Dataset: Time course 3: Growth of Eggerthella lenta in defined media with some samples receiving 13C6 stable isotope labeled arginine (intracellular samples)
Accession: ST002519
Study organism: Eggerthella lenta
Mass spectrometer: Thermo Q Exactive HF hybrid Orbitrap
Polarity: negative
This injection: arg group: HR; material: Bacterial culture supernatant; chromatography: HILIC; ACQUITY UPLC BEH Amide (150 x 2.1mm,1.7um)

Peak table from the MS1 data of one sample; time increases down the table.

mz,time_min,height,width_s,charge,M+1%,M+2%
82.9543,2.39,3.7e4,11,-,-,-
163.8975,2.39,3.2e4,21,-,-,-
281.9491,2.39,2.4e4,9,-,-,-
110.6912,2.39,2.3e4,4,-,-,-
203.0929,2.39,2.2e4,12,-,-,-
118.0299,2.39,2.1e4,11,-,-,-
186.1138,2.39,1.9e4,5,-,-,-
102.9569,2.39,1.6e4,10,-,-,-
404.8464,2.39,1.6e4,9,-,-,-
277.1846,2.39,1.5e4,21,-,-,-
188.0753,2.40,3.9e4,14,-,-,-
183.0334,2.40,2.4e4,8,-,-,-
203.1040,2.40,2.2e4,10,-,-,-
215.0050,2.40,1.6e4,9,-,-,-
92.9201,2.40,1.6e4,15,-,-,-
188.8879,2.40,1.6e4,22,-,-,-
202.0910,2.41,4.7e4,16,-,-,-
212.1305,2.41,2.6e4,18,-,-,-
351.8680,2.41,1.9e4,48,-,-,-
297.8695,2.41,1.9e4,30,-,-,-
102.9336,2.41,1.9e4,11,-,-,-
274.9864,2.42,3.7e4,9,-,-,-
112.9896,2.42,3.1e4,7,-,-,-
128.0177,2.44,4.7e4,9,-,-,-
206.0825,2.45,3.0e4,10,-,-,-
192.9330,2.45,1.6e4,4,-,-,-
187.8140,2.45,1.5e4,48,-,-,-
187.0614,2.46,2.0e4,5,-,-,-
150.9345,2.48,1.6e4,61,-,-,-
126.9360,2.50,4.0e4,10,-,-,-
150.0312,2.50,2.5e4,23,-,-,-
340.8367,2.50,2.5e4,38,-,-,-
231.9953,2.50,2.2e4,13,-,-,-
130.0874,2.51,2.3e5,40,-,-,-
149.0278,2.51,8.8e4,24,-,-,-
317.8306,2.51,4.0e4,26,-,-,-
229.8745,2.51,3.1e4,21,-,-,-
187.9098,2.51,1.6e4,13,-,-,-
177.9033,2.51,1.5e4,33,-,-,-
219.8456,2.52,5.6e4,32,-,-,-
165.0226,2.52,4.4e4,43,-,-,-
91.0003,2.52,1.9e4,17,-,-,-
326.8305,2.52,1.5e4,27,-,-,-
325.8625,2.53,3.0e4,29,-,-,-
190.9209,2.53,1.5e4,6,-,-,-
187.9077,2.53,1.5e4,21,-,-,-
91.0200,2.55,5.3e4,7,-,-,-
275.8800,2.55,3.7e4,31,-,-,-
190.9792,2.55,2.4e4,15,-,-,-
321.9040,2.55,1.5e4,16,-,-,-
135.0107,2.56,9.0e4,5,-,-,-
253.0932,2.56,5.8e4,7,-,-,-
113.9263,2.56,2.7e4,116,-,-,-
190.8588,2.56,2.3e4,39,-,-,-
321.2109,2.56,2.0e4,9,-,-,-
304.0790,2.57,7.6e4,8,-,-,-
190.9249,2.57,2.9e4,7,-,-,-
240.8557,2.57,1.5e4,16,-,-,-
134.0140,2.57,1.5e4,10,-,-,-
193.9270,2.57,1.5e4,18,-,-,-
89.0053,2.58,1.0e5,4,-,-,-
306.0859,2.58,3.3e4,8,1,31,-
242.0866,2.58,3.0e4,8,-,-,-
190.8810,2.59,2.9e4,22,-,-,-
132.0135,2.59,1.9e4,22,-,-,-
356.0798,2.59,1.6e4,6,-,-,-
284.1716,2.59,1.5e4,6,-,-,-
305.0824,2.61,7.3e4,7,-,-,-
133.0120,2.61,4.7e4,3,-,-,-
129.0558,2.62,1.7e5,22,-,-,-
288.0922,2.62,1.1e5,7,-,-,-
287.0888,2.62,1.0e5,7,-,-,-
90.9875,2.62,5.6e4,14,-,-,-
103.0402,2.62,4.4e4,21,-,-,-
289.0956,2.62,4.0e4,8,-,-,-
241.0833,2.62,3.3e4,8,-,-,-
146.9059,2.62,2.2e4,42,-,-,-
376.8129,2.62,1.8e4,32,-,-,-
278.0633,2.62,1.7e4,7,-,-,-
180.9192,2.62,1.6e4,16,-,-,-
290.0989,2.62,1.5e4,7,-,-,-
91.0076,2.63,2.2e4,7,-,-,-
190.8782,2.63,2.2e4,10,-,-,-
113.0073,2.64,3.5e4,13,-,-,-
202.9982,2.64,3.0e4,6,-,-,-
98.9069,2.64,2.7e4,97,-,-,-
136.8944,2.64,1.7e4,11,-,-,-
112.9809,2.64,1.6e4,20,-,-,-
91.0003,2.66,2.4e4,6,-,-,-
87.0452,2.66,1.6e4,8,-,-,-
230.9602,2.66,1.6e4,10,-,-,-
245.0934,2.67,3.3e4,7,-,-,-
61.9793,2.70,5.7e4,8,-,-,-
212.0201,2.70,2.3e4,24,-,-,-
155.0021,2.71,2.0e5,7,-,-,-
115.0150,2.71,7.6e4,6,-,-,-
191.0734,2.72,1.8e5,4,-,-,-
145.0315,2.72,9.8e4,4,-,-,-
189.0385,2.72,3.8e4,4,-,-,-
190.0770,2.72,3.6e4,4,-,-,-
147.0663,2.72,2.1e4,14,-,-,-
144.0350,2.72,2.1e4,4,-,-,-
231.9991,2.72,2.0e4,25,-,-,-
215.9051,2.72,2.0e4,4,-,-,-
163.0057,2.72,1.9e4,12,-,-,-
173.9626,2.72,1.6e4,4,-,-,-
207.0462,2.72,1.5e4,7,-,-,-
100.9337,2.73,2.3e5,16,-,-,-
111.0201,2.73,2.2e5,13,-,-,-
116.0718,2.73,1.1e5,120,-,-,-
338.8595,2.73,6.2e4,40,-,-,-
140.9862,2.73,6.1e4,28,-,-,-
134.0143,2.73,5.9e4,10,-,-,-
161.0433,2.73,5.1e4,4,-,-,-
339.8387,2.73,4.3e4,117,-,-,-
233.0455,2.73,4.1e4,4,-,-,-
205.0505,2.73,3.5e4,5,-,-,-
204.0542,2.73,3.0e4,5,-,-,-
160.0472,2.73,2.6e4,6,-,-,-
188.0421,2.73,2.4e4,4,-,-,-
201.9834,2.73,2.4e4,48,-,-,-
231.8662,2.73,2.3e4,8,-,-,-
232.0491,2.73,2.1e4,6,-,-,-
163.0397,2.73,1.9e4,7,-,-,-
239.0210,2.73,1.9e4,4,-,-,-
95.0252,2.73,1.6e4,50,-,-,-
232.8590,2.73,1.6e4,11,-,-,-
115.0037,2.73,1.5e4,54,-,-,-
146.9708,2.75,1.8e4,33,-,-,-
190.9183,2.75,1.6e4,23,-,-,-
174.0595,2.77,5.2e4,17,-,-,-
160.9356,2.78,7.4e4,49,-,-,-
179.0146,2.78,6.8e4,24,-,-,-
158.0122,2.78,6.5e4,14,-,-,-
113.0078,2.78,3.7e4,13,-,-,-
238.9126,2.78,2.8e4,27,-,-,-
219.0102,2.78,2.6e4,17,-,-,-
130.0173,2.78,2.5e4,12,-,-,-
195.0270,2.78,1.9e4,18,-,-,-
212.1346,2.78,1.8e4,8,-,-,-
233.0092,2.78,1.8e4,12,-,-,-
112.9811,2.78,1.6e4,10,-,-,-
91.0003,2.79,1.8e4,8,-,-,-
151.0228,2.81,8.3e4,16,-,-,-
203.0159,2.81,2.3e4,14,-,-,-
194.0306,2.81,1.9e4,17,-,-,-
207.0185,2.81,1.7e4,12,-,-,-
219.0334,2.81,1.5e4,13,-,-,-
203.0214,2.82,1.2e5,18,-,-,-
248.0249,2.82,9.5e4,11,-,-,-
159.0086,2.82,8.9e4,14,-,-,-
176.0230,2.82,4.3e4,16,-,-,-
247.0286,2.82,3.6e4,12,-,-,-
218.0134,2.82,3.1e4,13,-,-,-
195.0115,2.82,2.7e4,19,-,-,-
202.0194,2.82,2.7e4,10,-,-,-
174.0243,2.82,2.3e4,12,-,-,-
207.0098,2.82,1.8e4,16,-,-,-
210.9896,2.82,1.6e4,16,-,-,-
132.0158,2.83,1.6e5,22,-,-,-
134.0143,2.83,1.2e5,24,-,-,-
249.0212,2.83,8.0e4,12,-,-,-
177.0191,2.83,4.9e4,14,-,-,-
61.9793,2.83,4.3e4,23,-,-,-
131.0136,2.83,3.1e4,14,-,-,-
157.0158,2.83,2.1e4,16,-,-,-
223.0219,2.83,1.9e4,14,-,-,-
178.0183,2.84,5.1e4,22,-,-,-
150.0264,2.84,4.1e4,14,-,-,-
87.0088,2.84,3.9e4,11,-,-,-
221.0260,2.84,3.8e4,12,-,-,-
133.9919,2.84,3.0e4,10,-,-,-
161.0071,2.84,2.9e4,19,-,-,-
168.0129,2.84,2.1e4,19,-,-,-
190.8783,2.84,2.0e4,8,-,-,-
246.0263,2.84,1.5e4,10,-,-,-
88.0089,2.86,9.4e4,27,-,-,-
144.9433,2.86,7.2e4,10,-,-,-
103.0246,2.86,3.8e4,16,-,-,-
131.0195,2.86,2.3e4,19,-,-,-
175.0206,2.86,2.2e4,11,-,-,-
150.0234,2.86,2.0e4,23,-,-,-
152.0012,2.86,1.8e4,29,-,-,-
222.0255,2.86,1.7e4,18,-,-,-
206.0177,2.86,1.6e4,14,-,-,-
143.9328,2.86,1.5e4,30,-,-,-
146.9414,2.86,1.5e4,8,-,-,-
137.9913,2.86,1.5e4,19,-,-,-
61.0102,2.87,9.7e4,25,-,-,-
196.0080,2.87,5.5e4,20,-,-,-
202.9982,2.87,4.0e4,29,-,-,-
159.9392,2.87,2.2e4,35,-,-,-
164.9840,2.87,2.2e4,20,-,-,-
60.0138,2.87,2.1e4,25,-,-,-
136.8939,2.87,1.8e4,15,-,-,-
113.0087,2.88,3.2e4,15,-,-,-
90.9882,2.89,5.0e4,12,-,-,-
138.9877,2.90,5.0e4,36,-,-,-
107.0129,2.90,4.2e4,28,-,-,-
151.0198,2.90,2.5e4,25,-,-,-
246.0088,2.90,2.2e4,22,-,-,-
247.0053,2.92,4.3e4,22,-,-,-
220.0300,2.92,3.6e4,15,-,-,-
112.9636,2.92,3.6e4,20,-,-,-
84.0092,2.92,3.4e4,56,-,-,-
263.8526,2.92,3.3e4,47,-,-,-
178.0511,2.93,2.5e4,10,-,-,-
106.0166,2.93,2.3e4,30,-,-,-
124.9818,2.93,1.5e4,30,-,-,-
68.9958,2.96,2.0e5,7,-,-,-
212.1342,2.96,1.8e4,11,-,-,-
121.0296,3.00,6.2e4,184,-,-,-
115.0401,3.02,9.4e4,14,1,12,-
212.1307,3.03,2.4e4,27,-,-,-
223.9002,3.03,1.5e4,37,-,-,-
116.9999,3.04,1.7e4,5,-,-,-
205.8399,3.06,4.4e4,95,-,-,-
207.8370,3.06,3.6e4,95,-,-,-
190.0546,3.07,2.0e5,8,1,11,5
140.9862,3.09,5.1e4,19,-,-,-
190.9783,3.11,2.2e4,20,-,-,-
112.9810,3.11,1.6e4,14,-,-,-
111.0201,3.12,1.5e5,33,-,-,-
112.9884,3.13,3.8e4,5,-,-,-
148.0616,3.13,2.2e4,15,-,-,-
61.9794,3.18,4.4e4,6,-,-,-
192.9330,3.18,1.6e4,6,-,-,-
157.9314,3.18,1.6e4,13,-,-,-
190.9744,3.18,1.5e4,5,-,-,-
68.9958,3.19,2.2e5,9,-,-,-
90.9880,3.19,5.5e4,7,-,-,-
174.0596,3.19,3.9e4,27,-,-,-
146.9060,3.19,1.6e4,23,-,-,-
117.0001,3.19,1.5e4,8,-,-,-
299.8294,3.27,1.6e4,6,-,-,-
212.0635,3.27,1.5e4,47,-,-,-
190.8785,3.28,1.8e4,11,-,-,-
144.9434,3.31,6.9e4,18,-,-,-
218.1036,3.31,4.6e4,5,-,-,-
132.0158,3.31,3.7e4,5,-,-,-
112.9900,3.31,3.0e4,16,-,-,-
301.8264,3.31,1.5e4,35,-,-,-
130.0510,3.32,1.0e5,11,-,-,-
219.1069,3.32,2.4e4,5,-,-,-
124.9551,3.33,3.3e4,114,-,-,-
168.0668,3.33,2.2e4,20,-,-,-
260.9165,3.33,1.8e4,33,-,-,-
212.1299,3.36,1.9e4,7,-,-,-
181.0719,3.37,8.9e4,8,-,-,-
91.0203,3.38,4.1e4,12,-,-,-
112.9899,3.38,2.6e4,14,-,-,-
357.2223,3.40,2.2e4,22,-,-,-
140.9861,3.41,4.4e4,4,-,-,-
134.0143,3.41,3.8e4,5,-,-,-
102.9569,3.41,1.7e4,43,-,-,-
100.9339,3.44,1.5e5,5,-,-,-
137.0358,3.46,1.5e5,8,1,7,-
112.9646,3.46,2.9e4,17,-,-,-
146.9055,3.46,1.5e4,35,-,-,-
133.0507,3.47,5.9e4,9,-,-,-
134.0143,3.47,3.2e4,6,-,-,-
93.0459,3.47,2.4e4,7,-,-,-
146.9719,3.47,1.9e4,43,-,-,-
68.9958,3.48,2.1e5,16,-,-,-
113.0076,3.48,3.4e4,14,-,-,-
187.9086,3.48,1.7e4,64,-,-,-
403.8320,3.48,1.5e4,32,-,-,-
140.9862,3.52,5.2e4,5,-,-,-
188.8617,3.52,4.0e4,56,-,-,-
134.8947,3.52,2.4e4,54,-,-,-
183.8982,3.52,1.8e4,21,-,-,-
231.9983,3.52,1.7e4,38,-,-,-
90.9883,3.53,4.8e4,3,-,-,-
61.9797,3.53,3.7e4,4,-,-,-
187.8572,3.58,1.7e4,5,-,-,-
119.9470,3.60,2.6e4,75,-,-,-
231.9957,3.60,1.8e4,37,-,-,-
146.9708,3.60,1.5e4,5,-,-,-
140.9862,3.61,4.6e4,5,-,-,-
140.9862,3.66,5.5e4,14,-,-,-
146.9712,3.66,1.7e4,7,-,-,-
89.0053,3.67,9.2e4,34,-,-,-
188.8949,3.67,1.7e4,39,-,-,-
177.9032,3.67,1.6e4,55,-,-,-
192.9330,3.67,1.5e4,19,-,-,-
229.0389,3.69,1.9e4,11,-,-,-
181.0508,3.70,1.8e4,14,-,-,-
100.9339,3.71,1.8e5,7,-,-,-
128.0101,3.71,4.7e4,4,-,-,-
222.8301,3.74,3.1e4,32,-,-,-
284.8384,3.74,2.9e4,39,-,-,-
169.8341,3.74,1.9e4,25,-,-,-
95.0252,3.74,1.6e4,23,-,-,-
354.0319,3.74,1.6e4,31,-,-,-
167.8368,3.74,1.5e4,41,-,-,-
279.8581,3.76,4.9e4,7,-,-,-
282.8414,3.76,4.2e4,39,-,-,-
277.8612,3.76,3.8e4,8,-,-,-
161.0264,3.76,3.3e4,14,-,-,-
185.0069,3.76,3.1e4,9,-,-,-
316.9096,3.76,2.8e4,45,-,-,-
243.8814,3.76,2.7e4,8,-,-,-
235.9198,3.76,2.6e4,8,-,-,-
297.8694,3.76,2.3e4,32,-,-,-
301.8957,3.76,1.5e4,8,-,-,-
216.9443,3.77,1.3e5,9,-,-,-
99.0089,3.77,9.6e4,10,-,-,-
130.0510,3.77,9.4e4,21,-,-,-
206.9155,3.77,9.1e4,9,-,-,-
201.9971,3.77,6.5e4,8,-,-,-
233.9357,3.77,6.1e4,10,-,-,-
241.8847,3.77,4.6e4,9,-,-,-
91.0054,3.77,3.9e4,6,-,-,-
208.9122,3.77,2.9e4,10,-,-,-
218.9446,3.77,2.5e4,9,-,-,-
284.9318,3.77,2.5e4,8,-,-,-
288.9656,3.77,2.1e4,6,-,-,-
172.9543,3.77,2.1e4,7,-,-,-
261.9420,3.77,2.0e4,8,-,-,-
269.9115,3.77,1.9e4,8,-,-,-
174.9781,3.77,1.8e4,8,-,-,-
298.9306,3.77,1.7e4,8,-,-,-
235.9325,3.77,1.7e4,7,-,-,-
194.8558,3.77,1.5e4,34,-,-,-
73.0296,3.79,1.1e5,10,-,-,-
113.0087,3.79,2.7e4,6,-,-,-
199.9421,3.79,2.5e4,8,-,-,-
296.9301,3.79,1.9e4,10,-,-,-
190.9786,3.79,1.8e4,13,-,-,-
257.0282,3.79,1.7e4,7,-,-,-
143.0350,3.80,7.5e4,11,-,-,-
100.9337,3.81,2.3e5,7,-,-,-
116.9955,3.81,6.0e4,7,-,-,-
257.9477,3.81,4.4e4,9,-,-,-
117.0245,3.81,2.9e4,8,-,-,-
311.9245,3.81,1.9e4,7,-,-,-
99.0452,3.81,1.8e4,11,-,-,-
176.0388,3.82,3.0e4,17,-,-,-
89.0396,3.83,1.7e4,14,-,-,-
66.0098,3.86,2.2e4,43,-,-,-
89.0097,3.86,1.7e4,8,-,-,-
194.9060,3.87,1.5e4,40,-,-,-
215.8862,3.90,1.5e4,28,-,-,-
253.8271,3.91,2.1e4,33,-,-,-
299.8664,3.92,2.5e4,29,-,-,-
117.9191,3.92,1.6e4,17,-,-,-
171.9471,3.94,1.1e5,23,-,-,-
141.8681,3.94,1.1e5,69,-,-,-
130.0510,3.94,9.8e4,11,-,-,-
259.8168,3.94,9.6e4,52,-,-,-
299.9194,3.94,9.2e4,54,-,-,-
197.8081,3.94,9.0e4,32,-,-,-
195.8110,3.94,7.0e4,32,-,-,-
293.1763,3.94,4.9e4,150,-,-,-
261.8927,3.94,4.0e4,32,-,-,-
325.8625,3.94,3.6e4,20,-,-,-
263.8897,3.94,3.3e4,25,-,-,-
221.9031,3.94,3.0e4,115,-,-,-
325.1847,3.94,2.9e4,23,-,-,-
326.0370,3.94,2.7e4,20,-,-,-
256.8223,3.94,2.1e4,39,-,-,-
125.8732,3.94,1.9e4,21,-,-,-
321.9041,3.94,1.8e4,17,-,-,-
339.2004,3.94,1.7e4,16,-,-,-
223.9087,3.94,1.7e4,38,-,-,-
102.9335,3.94,1.6e4,5,-,-,-
229.9526,3.94,1.6e4,20,-,-,-
122.9757,3.94,1.5e4,26,-,-,-
115.0209,3.95,6.6e4,21,-,-,-
157.0119,3.95,3.2e4,19,-,-,-
174.0021,3.95,2.2e4,19,-,-,-
258.8192,3.95,2.1e4,31,-,-,-
231.8677,3.95,1.6e4,8,-,-,-
315.8337,3.96,7.0e4,52,1,15,69
99.9259,3.96,5.3e4,21,-,-,-
205.9396,3.96,1.6e4,19,-,-,-
357.8808,3.96,1.5e4,32,-,-,-
85.9997,3.97,1.0e5,208,-,-,-
135.0107,3.97,7.2e4,21,-,-,-
143.8652,3.97,7.1e4,69,-,-,-
185.0126,3.97,6.8e4,11,-,-,-
188.9494,3.97,6.6e4,23,-,-,-
219.8456,3.97,6.2e4,39,-,-,-
197.9633,3.97,4.1e4,20,-,-,-
221.8426,3.97,4.0e4,39,-,-,-
145.0508,3.97,3.1e4,68,-,-,-
140.0354,3.97,2.7e4,11,-,-,-
178.9204,3.97,2.5e4,17,-,-,-
333.8390,3.97,2.1e4,29,-,-,-
144.9594,3.97,1.9e4,18,-,-,-
91.0002,3.97,1.6e4,7,-,-,-
212.1345,3.97,1.5e4,4,-,-,-
186.8643,3.97,1.5e4,51,-,-,-
112.9633,3.99,4.1e4,18,-,-,-
311.1690,3.99,2.6e4,20,-,-,-
91.0071,3.99,2.1e4,14,-,-,-
172.9471,3.99,1.6e4,24,-,-,-
199.8052,4.03,4.1e4,52,-,-,-
213.8896,4.03,2.2e4,21,-,-,-
218.0131,4.04,2.6e4,11,-,-,-
